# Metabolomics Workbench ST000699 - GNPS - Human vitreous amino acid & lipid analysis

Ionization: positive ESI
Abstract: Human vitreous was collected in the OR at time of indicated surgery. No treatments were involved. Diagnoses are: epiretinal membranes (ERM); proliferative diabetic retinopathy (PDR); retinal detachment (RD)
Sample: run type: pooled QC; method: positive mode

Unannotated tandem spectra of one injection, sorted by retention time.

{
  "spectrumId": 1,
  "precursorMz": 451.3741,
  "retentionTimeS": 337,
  "mz_array": [434.3322,409.3364,409.3191,392.3648,391.3146,373.3080,293.2117,279.2019,265.1764,251.1607,191.1064,179.1051,179.1001,165.0984,165.0853,127.1520,102.1273,85.1051,60.0644,59.0626,57.0733],
  "intensity_array": [9,100,14,36,62,26,54,60,44,28,28,27,23,26,6,10,9,17,7,67,3]
}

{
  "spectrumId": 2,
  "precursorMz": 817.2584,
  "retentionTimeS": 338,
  "mz_array": [817.2524,803.5453,803.5264,802.5189,800.5101,794.5145,788.0336,786.0222,781.5809,781.5375,780.5858,780.5500,779.5424,778.5749,778.5433,759.5549,759.5432,758.5551,757.5620,757.5298,756.5804,756.5403,720.4710,719.4599,694.4839,596.4776,595.4836,595.4623,582.3625,573.4885,526.3466,477.3376,476.3145,219.1695,184.0719,59.0648],
  "intensity_array": [98,7,3,16,13,7,3,3,7,3,3,34,42,4,52,8,4,100,45,6,12,23,6,11,6,5,3,5,3,5,10,7,3,8,38,9]
}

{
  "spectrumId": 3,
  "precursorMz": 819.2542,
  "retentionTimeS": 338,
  "mz_array": [819.2567,797.0121,788.0455,788.0236,787.5285,780.5425,780.5290,779.5078,760.5752,760.4195,655.9197,550.3268,477.3146,184.0720,59.0685,59.0613],
  "intensity_array": [100,14,8,16,24,9,23,14,9,18,13,12,7,27,3,17]
}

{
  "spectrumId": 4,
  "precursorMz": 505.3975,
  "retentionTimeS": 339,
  "mz_array": [505.3980,470.2858,445.3709,403.3592,395.3746,328.2533,115.0841,59.0628],
  "intensity_array": [100,11,8,1,1,3,2,63]
}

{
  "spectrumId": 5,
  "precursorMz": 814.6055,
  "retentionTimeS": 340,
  "mz_array": [814.6010,756.5538,184.0735],
  "intensity_array": [21,100,13]
}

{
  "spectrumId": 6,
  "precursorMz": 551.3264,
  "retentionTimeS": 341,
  "mz_array": [551.3337,495.2634,440.8196,439.2037,383.1394,327.0753,227.1788,222.9012],
  "intensity_array": [95,78,3,100,41,32,3,2]
}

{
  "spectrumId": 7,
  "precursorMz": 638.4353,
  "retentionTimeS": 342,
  "mz_array": [638.4301,621.3094,565.2457,509.1833,453.1234,335.1767,279.1152,271.2096,223.0514,88.1127],
  "intensity_array": [36,100,20,28,7,3,3,5,5,9]
}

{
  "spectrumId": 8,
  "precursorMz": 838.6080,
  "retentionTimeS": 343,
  "mz_array": [838.6064,780.5533,184.0740],
  "intensity_array": [16,100,13]
}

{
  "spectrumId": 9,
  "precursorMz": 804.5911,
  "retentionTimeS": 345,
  "mz_array": [801.9623,787.5311,745.4669,731.4698,703.5707,621.4740,222.1834,221.1800,220.1772,219.1738,184.0723],
  "intensity_array": [2,35,7,4,4,7,6,42,100,96,31]
}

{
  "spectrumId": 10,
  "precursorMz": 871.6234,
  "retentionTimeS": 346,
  "mz_array": [871.6358,836.5573,811.4682,784.5394,756.5505,756.5269,725.5491,716.9792,703.5757,611.5388,611.5198,186.0625,185.0764,184.0734,88.1145,88.0767],
  "intensity_array": [100,3,14,14,36,11,5,5,15,10,7,4,7,7,22,5]
}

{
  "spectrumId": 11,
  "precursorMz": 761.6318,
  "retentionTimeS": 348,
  "mz_array": [761.6224,703.5739,184.0728],
  "intensity_array": [11,100,29]
}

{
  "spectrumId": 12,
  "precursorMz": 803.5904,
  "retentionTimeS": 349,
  "mz_array": [801.5521,786.5320,783.5712,782.5675,781.5648,745.5847,745.5530,744.4701,743.4658,741.5257,730.4653,620.4728,619.4724,598.4871,503.2857,221.1806,220.1778,219.1741,185.0759,184.0728],
  "intensity_array": [2,24,29,39,3,3,8,29,5,2,3,26,7,2,3,16,73,100,2,27]
}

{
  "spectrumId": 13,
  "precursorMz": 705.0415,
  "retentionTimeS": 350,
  "mz_array": [686.5671,185.0769,184.0738,125.0003,86.0981],
  "intensity_array": [4,21,100,5,2]
}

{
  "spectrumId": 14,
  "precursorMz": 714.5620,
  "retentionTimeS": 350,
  "mz_array": [705.5709,704.5847,703.5715,666.4844,573.4879,542.4892,502.5006,184.0736],
  "intensity_array": [2,2,100,38,72,24,2,50]
}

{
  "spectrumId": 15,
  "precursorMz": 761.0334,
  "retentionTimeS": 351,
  "mz_array": [761.0406,758.5559,757.5370,756.5526,746.5510,745.5352,731.5301,728.8605,704.5870,703.5881,682.4477,632.9112,597.4820,524.3138,478.3369,478.3168,444.2175,187.0804,186.0799,185.0732,184.0719,124.9972],
  "intensity_array": [100,3,2,3,9,4,1,1,9,17,6,3,3,13,1,2,7,2,6,6,34,3]
}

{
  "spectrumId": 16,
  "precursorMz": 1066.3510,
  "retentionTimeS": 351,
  "mz_array": [1066.3497,887.6340,782.5544,726.5582,725.5576,704.5767,703.5720,667.4825,667.4629,666.4792,543.4890,542.4991,185.0762,184.0718],
  "intensity_array": [61,3,3,29,71,39,100,10,3,22,2,3,2,19]
}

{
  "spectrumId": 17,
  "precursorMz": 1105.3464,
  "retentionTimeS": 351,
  "mz_array": [1105.3467,804.5985,804.5466,782.5996,782.5717,726.5590,725.5554,704.5783,703.5735,666.4769,542.4921,184.0746],
  "intensity_array": [53,3,14,2,13,7,86,3,100,10,3,13]
}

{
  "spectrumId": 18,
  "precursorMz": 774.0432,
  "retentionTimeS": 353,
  "mz_array": [774.0474,768.5710,768.5483,767.5462,766.5358,757.5748,757.5380,756.5479,747.5491,746.5630,745.5486,744.5680,744.5328,743.0488,726.5388,707.5430,682.4435,652.4307,633.9333,526.3306,504.3324,503.3423,502.4931,502.3351,482.3355,462.7900,444.2405,186.0775,185.0760,184.0738],
  "intensity_array": [100,3,4,3,7,2,6,5,5,25,29,12,8,2,2,4,4,2,3,2,2,2,2,3,2,2,4,3,5,36]
}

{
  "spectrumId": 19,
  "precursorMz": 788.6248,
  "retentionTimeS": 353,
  "mz_array": [788.6238,783.5737,782.5667,777.5815,776.5795,770.6158,729.5031,728.5203,647.5040,605.5116,599.5038,502.3286,500.3159,478.3289,361.2724,184.0740],
  "intensity_array": [100,2,2,2,2,1,2,4,25,1,2,2,1,1,1,21]
}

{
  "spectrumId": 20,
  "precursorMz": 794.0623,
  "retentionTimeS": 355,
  "mz_array": [794.0620,788.6218,784.5606,783.5699,782.6535,782.5659,782.4916,778.5289,776.5770,758.5535,746.4901,745.4750,735.4388,706.5375,647.4846,624.5157,622.4949,621.4813,599.5038,504.3746,502.3203,184.0741,146.9838],
  "intensity_array": [27,3,3,91,3,100,3,3,4,4,21,17,3,22,2,3,9,18,5,2,4,37,3]
}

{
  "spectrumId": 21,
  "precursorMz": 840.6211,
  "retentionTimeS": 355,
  "mz_array": [840.6184,782.5669,184.0727],
  "intensity_array": [18,100,11]
}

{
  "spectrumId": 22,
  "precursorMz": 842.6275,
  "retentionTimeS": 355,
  "mz_array": [784.5736,783.5705,184.0732],
  "intensity_array": [100,12,8]
}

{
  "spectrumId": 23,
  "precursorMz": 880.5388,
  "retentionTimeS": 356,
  "mz_array": [880.5379,863.5649,820.5222,603.5346],
  "intensity_array": [64,15,2,100]
}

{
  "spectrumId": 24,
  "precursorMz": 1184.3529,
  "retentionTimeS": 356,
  "mz_array": [1165.2964,1154.3640,1153.3489,1153.3298,1122.6537,829.5840,829.5454,828.5530,828.5164,807.5594,806.5786,805.5718,805.5468,804.5593,804.5372,798.5477,783.5994,783.5760,782.5774,782.5401,779.5453,778.5526,770.5574,757.5568,756.5460,753.5795,752.5696,751.5836,731.5801,729.5966,726.5574,706.5319,603.5367,184.0741],
  "intensity_array": [19,25,31,100,25,26,16,21,21,16,35,10,38,61,44,21,15,23,92,15,10,21,15,20,25,15,98,70,15,61,5,20,98,25]
}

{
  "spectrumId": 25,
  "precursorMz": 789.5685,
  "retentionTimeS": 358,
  "mz_array": [789.5582,787.0255,759.5468,751.5720,731.5909,731.5505,730.6082,730.5824,730.5033,730.4747,729.6039,729.5800,729.5224,692.4918,648.5057,647.4994,606.5084,600.5105,600.4823,504.3546,399.3017,362.2781,361.2621,186.0826,185.0754,184.0733],
  "intensity_array": [100,1,2,4,17,1,1,2,3,1,1,1,1,2,23,2,2,2,1,1,1,1,1,1,2,10]
}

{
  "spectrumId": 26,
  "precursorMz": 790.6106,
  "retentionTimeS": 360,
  "mz_array": [752.5729,751.5756,732.5524,649.5180,404.3884,369.3512,184.0730],
  "intensity_array": [3,4,100,2,3,13,20]
}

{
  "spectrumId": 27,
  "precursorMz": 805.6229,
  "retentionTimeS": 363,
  "mz_array": [805.6163,803.0772,802.9592,784.5785,782.5703,769.4745,746.4824,745.4750,732.5724,645.4822,622.4890,621.4803,600.5089,526.3322,415.2692,414.2683,413.2672,184.0731,146.9827,124.9985],
  "intensity_array": [100,1,1,1,9,2,18,3,1,2,15,4,3,1,1,2,1,42,1,1]
}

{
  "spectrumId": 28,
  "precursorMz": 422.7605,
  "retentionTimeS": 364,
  "mz_array": [422.7610,419.2602,367.1948,313.2022,295.1943,163.0154,86.0986],
  "intensity_array": [28,6,100,3,4,3,3]
}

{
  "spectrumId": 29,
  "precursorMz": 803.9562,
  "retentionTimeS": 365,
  "mz_array": [784.5585,783.5693,782.6188,782.5623,780.5758,777.5900,768.6484,745.5700,745.4748,684.4562,621.4896,603.5294,413.2662,301.1372,220.1775,219.1737,185.0762,184.0728],
  "intensity_array": [5,83,7,76,2,2,3,3,3,2,3,3,54,2,6,5,12,100]
}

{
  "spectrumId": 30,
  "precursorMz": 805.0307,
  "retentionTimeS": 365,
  "mz_array": [805.0405,801.9780,788.5969,787.5942,786.5584,785.5640,784.5630,783.5982,783.5734,783.5340,782.5704,781.5683,781.5442,780.5564,780.5285,759.5876,745.5067,745.4738,721.4902,717.5862,646.4811,645.4982,624.4944,623.4984,621.4858,599.5035,489.2500,414.2627,413.2595,203.1873,185.0785,184.0758],
  "intensity_array": [37,4,4,9,9,28,12,4,36,6,29,6,7,18,3,4,4,74,10,16,5,7,10,4,100,23,5,10,8,5,8,34]
}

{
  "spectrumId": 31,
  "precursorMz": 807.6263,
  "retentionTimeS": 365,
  "mz_array": [804.9781,624.5056,497.3423,496.3386,185.0767,184.9628,184.0738,125.0006,86.0984],
  "intensity_array": [22,2,3,3,42,4,100,7,3]
}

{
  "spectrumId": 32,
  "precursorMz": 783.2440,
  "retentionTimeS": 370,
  "mz_array": [780.0565,185.0757,184.0731,124.9998,86.0977],
  "intensity_array": [3,2,100,5,2]
}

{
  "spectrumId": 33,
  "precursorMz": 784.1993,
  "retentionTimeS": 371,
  "mz_array": [781.0537,185.0763,184.0733,124.9999,86.0976],
  "intensity_array": [3,17,100,4,2]
}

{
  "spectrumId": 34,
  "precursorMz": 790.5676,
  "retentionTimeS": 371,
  "mz_array": [790.5659,788.0159,783.5769,782.5632,737.4450,662.4301,661.9203,649.5123,577.5197,575.5000,527.3308,526.3237,504.3497,503.3306,502.3284,479.3232,478.3285,184.0730],
  "intensity_array": [100,1,1,11,1,1,1,3,1,1,2,2,1,2,3,1,4,19]
}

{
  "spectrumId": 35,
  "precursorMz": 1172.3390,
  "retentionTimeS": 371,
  "mz_array": [1172.3445,806.5523,804.5555,793.6033,793.5825,792.5916,783.6006,783.5668,782.5672,781.5449,780.6021,780.5605,780.5321,768.5970,760.5851,759.5616,758.5662,745.4944,721.4757,621.5135,621.4873,184.0701],
  "intensity_array": [43,2,100,4,6,12,3,4,61,9,4,27,10,6,3,11,39,9,4,2,6,7]
}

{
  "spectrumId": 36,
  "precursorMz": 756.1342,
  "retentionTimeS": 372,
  "mz_array": [184.0725,124.9986,86.1005],
  "intensity_array": [100,7,2]
}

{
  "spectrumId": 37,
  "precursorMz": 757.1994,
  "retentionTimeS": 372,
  "mz_array": [496.3376,185.0865,185.0730,184.0730,125.0046],
  "intensity_array": [6,5,5,100,5]
}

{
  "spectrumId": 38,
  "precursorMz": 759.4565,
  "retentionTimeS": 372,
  "mz_array": [757.1346,497.3430,496.3406,185.0757,184.9621,184.0730,124.9999,86.0981],
  "intensity_array": [10,3,2,32,4,100,9,4]
}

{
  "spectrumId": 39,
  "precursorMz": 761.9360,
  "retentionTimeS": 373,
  "mz_array": [759.1285,187.0800,186.0777,185.0763,184.0735,124.9998],
  "intensity_array": [8,6,39,52,100,3]
}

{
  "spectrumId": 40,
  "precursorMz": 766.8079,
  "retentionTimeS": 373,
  "mz_array": [759.5755,758.5674,625.5099,624.5031,623.4979,184.0728],
  "intensity_array": [3,79,100,10,11,52]
}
